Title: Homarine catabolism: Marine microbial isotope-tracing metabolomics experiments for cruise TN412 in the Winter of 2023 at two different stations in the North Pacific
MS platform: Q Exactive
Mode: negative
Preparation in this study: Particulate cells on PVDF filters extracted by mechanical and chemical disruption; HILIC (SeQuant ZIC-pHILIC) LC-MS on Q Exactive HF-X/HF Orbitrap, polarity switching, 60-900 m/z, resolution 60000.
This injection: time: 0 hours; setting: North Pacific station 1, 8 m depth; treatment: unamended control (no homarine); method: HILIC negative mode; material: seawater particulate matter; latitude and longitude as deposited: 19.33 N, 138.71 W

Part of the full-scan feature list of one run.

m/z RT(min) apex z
328.485 11.28 8.0e4 -
329.483 11.28 7.5e4 -
246.982 11.28 7.1e4 -
354.986 11.28 6.8e4 -
460.993 11.28 6.3e4 -
98.973 11.28 5.7e4 -
836.010 11.28 5.6e4 1
299.986 11.28 5.5e4 -
130.924 11.28 5.3e4 -
172.007 11.28 4.4e4 -
116.034 11.28 4.3e4 -
244.986 11.28 4.2e4 -
102.019 11.28 3.6e4 -
463.988 11.28 3.6e4 -
127.942 11.28 3.6e4 -
488.493 11.28 3.3e4 -
622.998 11.28 3.1e4 -
384.483 11.28 3.0e4 -
110.916 11.28 2.7e4 -
839.004 11.28 2.5e4 -
625.993 11.28 2.4e4 -
146.966 11.28 2.3e4 -
595.498 11.28 2.3e4 -
840.671 11.28 2.2e4 -
785.004 11.28 2.1e4 -
658.666 11.28 2.0e4 -
730.004 11.28 1.7e4 -
288.104 11.28 1.5e4 -
303.980 11.29 1.1e5 -
301.983 11.29 1.1e5 -
106.922 11.29 8.1e4 -
108.919 11.29 7.1e4 -
250.977 11.29 6.2e4 -
250.049 11.29 5.9e4 -
464.987 11.29 5.8e4 -
331.480 11.29 5.6e4 -
305.977 11.29 4.6e4 -
357.982 11.29 3.9e4 -
148.891 11.29 3.5e4 -
407.989 11.29 3.4e4 -
